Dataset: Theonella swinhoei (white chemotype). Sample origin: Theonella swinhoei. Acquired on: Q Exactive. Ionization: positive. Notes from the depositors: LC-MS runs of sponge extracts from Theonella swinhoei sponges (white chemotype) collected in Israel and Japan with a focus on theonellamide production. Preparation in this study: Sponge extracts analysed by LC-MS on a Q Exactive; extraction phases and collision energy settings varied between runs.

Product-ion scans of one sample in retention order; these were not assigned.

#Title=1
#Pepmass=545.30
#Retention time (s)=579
"m/e","Int."
"113.0601","100"
"114.0638","7"
"133.0861","53"
"173.0598","58"
"174.0633","10"
"175.0757","47"
"177.1130","10"
"217.0862","12"
"219.1014","21"
"543.2776","11"
//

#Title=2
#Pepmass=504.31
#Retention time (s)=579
"m/e","Int."
"105.0342","11"
"106.0523","15"
"113.0601","61"
"133.0860","100"
"134.0893","7"
"167.0702","16"
"169.0865","11"
"175.0750","7"
"177.1131","17"
"293.1386","19"
//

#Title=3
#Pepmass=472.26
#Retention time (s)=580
"m/e","Int."
"105.0339","8"
"113.0601","5"
"133.0861","9"
"145.0650","2"
"173.0598","100"
"174.0631","12"
"175.0755","23"
"217.0860","13"
"218.0894","2"
"219.1019","6"
//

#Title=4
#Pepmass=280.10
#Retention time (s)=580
"m/e","Int."
"105.0339","11"
"113.0601","8"
"118.9429","15"
"136.9533","17"
"149.0234","100"
"150.0268","10"
"160.9896","43"
"175.0755","21"
"179.0002","98"
"180.0026","7"
//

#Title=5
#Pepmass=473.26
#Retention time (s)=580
"m/e","Int."
"105.0339","11"
"113.0601","6"
"133.0861","10"
"173.0599","100"
"174.0631","13"
"175.0756","27"
"176.0791","3"
"217.0860","13"
"218.0896","3"
"219.1018","7"
//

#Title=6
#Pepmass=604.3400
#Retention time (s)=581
"m/e","Int."
"133.0861","23"
"173.0599","100"
"174.0632","13"
"175.0756","52"
"177.1125","6"
"201.0914","8"
"217.0860","27"
"219.1018","22"
"367.2112","8"
"589.3232","6"
//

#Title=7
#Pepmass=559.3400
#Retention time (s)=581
"m/e","Int."
"133.0861","18"
"145.0648","3"
"167.0704","12"
"173.0598","100"
"174.0631","10"
"177.1122","4"
"189.0909","3"
"217.0860","23"
"218.0892","3"
"367.2115","3"
//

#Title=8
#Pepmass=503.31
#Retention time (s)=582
"m/e","Int."
"105.0340","33"
"113.0601","82"
"114.0634","9"
"133.0861","100"
"169.0860","15"
"175.0756","43"
"177.1131","16"
"201.0912","21"
"219.1021","13"
"293.1379","16"
//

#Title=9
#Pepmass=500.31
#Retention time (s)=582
"m/e","Int."
"105.0340","28"
"113.0601","100"
"114.0633","7"
"133.0861","36"
"173.0598","82"
"174.0632","12"
"175.0756","41"
"201.0911","17"
"217.0861","14"
"219.1016","13"
//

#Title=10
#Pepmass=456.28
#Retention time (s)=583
"m/e","Int."
"105.0339","17"
"113.0600","75"
"114.0633","6"
"133.0860","21"
"145.0647","4"
"173.0597","100"
"174.0630","14"
"175.0756","19"
"217.0860","11"
"219.1015","5"
//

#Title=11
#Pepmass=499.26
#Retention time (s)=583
"m/e","Int."
"105.0339","23"
"113.0600","100"
"133.0860","34"
"173.0597","92"
"174.0631","12"
"175.0755","29"
"177.1128","6"
"201.0910","11"
"217.0858","15"
"219.1015","11"
//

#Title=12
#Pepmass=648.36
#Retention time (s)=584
"m/e","Int."
"173.0598","100"
"174.0631","13"
"175.0754","54"
"177.1123","7"
"201.0910","8"
"217.0859","32"
"219.1015","26"
"239.1276","9"
"277.1795","9"
"367.2114","29"
//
